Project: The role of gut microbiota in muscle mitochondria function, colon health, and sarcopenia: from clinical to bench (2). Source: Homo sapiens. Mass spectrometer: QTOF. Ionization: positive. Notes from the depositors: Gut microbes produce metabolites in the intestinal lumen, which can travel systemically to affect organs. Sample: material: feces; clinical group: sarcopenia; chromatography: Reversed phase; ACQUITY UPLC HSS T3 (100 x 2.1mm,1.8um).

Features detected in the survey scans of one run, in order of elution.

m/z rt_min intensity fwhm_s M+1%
137.107 1.06 6.3e2 7 -
196.133 1.06 6.2e2 2 -
138.000 1.06 5.9e2 11 -
137.503 1.06 3.5e2 4 -
292.999 1.06 3.1e2 7 -
139.050 1.07 9.4e2 4 -
491.245 1.07 7.8e2 3 -
209.964 1.08 8.4e2 23 -
260.197 1.08 4.4e2 9 -
112.051 1.08 4.1e2 4 -
230.959 1.08 3.0e2 4 -
179.964 1.11 7.9e2 3 -
213.159 1.11 6.3e2 3 -
96.044 1.11 4.1e2 4 -
186.087 1.11 9.2e2 3 -
189.124 1.11 8.5e2 4 -
168.065 1.11 8.5e2 2 -
133.032 1.11 6.0e2 2 -
219.133 1.12 1.2e3 3 -
170.081 1.12 1.1e3 3 -
262.129 1.12 7.8e2 2 -
152.070 1.12 7.5e2 3 -
358.161 1.12 6.2e2 2 -
158.092 1.12 5.4e2 2 -
184.108 1.12 5.2e2 2 -
210.112 1.12 5.1e2 2 -
140.081 1.12 4.9e2 4 -
110.035 1.12 4.5e2 2 -
156.076 1.12 4.1e2 2 -
102.055 1.12 3.5e2 2 -
70.065 1.13 1.2e3 4 -
235.118 1.13 1.1e3 4 -
226.108 1.13 8.4e2 4 -
332.181 1.13 6.7e2 2 -
247.162 1.13 5.5e2 2 -
244.128 1.13 5.0e2 2 -
94.041 1.13 4.5e2 9 -
258.106 1.13 4.4e2 2 -
213.123 1.13 4.3e2 5 -
84.045 1.13 4.2e2 14 -
254.089 1.13 3.5e2 2 -
286.139 1.13 3.3e2 4 -
246.181 1.13 2.4e2 2 -
74.006 1.14 1.3e3 3 -
258.181 1.14 7.3e2 5 -
186.123 1.14 6.7e2 4 -
288.197 1.14 5.0e2 5 -
240.095 1.14 3.7e2 2 -
197.128 1.14 3.6e2 3 -
302.134 1.14 3.2e2 3 -
166.086 1.15 1.2e3 3 -
233.149 1.15 9.0e2 4 -
69.070 1.15 8.9e2 8 -
113.034 1.15 6.5e2 3 -
73.011 1.15 4.7e2 2 -
89.043 1.16 4.7e2 2 -
253.165 1.16 3.6e2 3 -
166.123 1.16 3.4e2 4 -
164.107 1.16 5.3e2 6 -
114.055 1.16 3.7e2 5 -
214.944 1.16 3.6e2 11 -
112.953 1.16 3.3e2 2 -
77.039 1.17 6.9e2 2 -
177.993 1.17 4.5e2 24 -
218.114 1.17 4.4e2 4 -
229.120 1.17 3.9e2 4 -
247.129 1.18 6.0e2 5 -
304.149 1.18 5.3e2 4 -
181.132 1.19 9.8e2 5 -
272.124 1.20 4.1e2 2 -
187.107 1.20 3.2e2 2 -
100.944 1.20 2.7e2 6 -
214.119 1.21 7.1e2 6 -
230.070 1.21 6.9e2 5 -
198.160 1.21 5.8e2 5 -
251.136 1.22 4.3e2 2 -
171.981 1.22 3.0e2 4 -
167.023 1.23 5.4e2 4 -
261.144 1.23 3.3e2 7 -
202.033 1.24 5.5e2 5 -
186.054 1.24 5.3e2 3 -
283.057 1.24 5.3e2 2 -
113.994 1.24 5.1e2 3 -
221.027 1.24 4.2e2 5 -
258.983 1.24 3.3e2 2 -
235.991 1.25 1.1e3 4 -
187.155 1.25 6.2e2 4 -
219.048 1.25 3.6e2 3 -
314.005 1.25 3.4e2 3 -
205.050 1.25 2.7e2 3 -
190.144 1.26 3.6e2 6 -
156.980 1.26 7.6e2 4 -
240.134 1.26 4.0e2 2 -
264.145 1.26 3.8e2 6 -
286.139 1.26 3.2e2 4 -
217.155 1.27 5.7e2 4 -
222.112 1.27 4.9e2 4 -
170.092 1.27 4.1e2 2 -
234.134 1.27 3.5e2 2 -
171.150 1.28 1.0e3 5 -
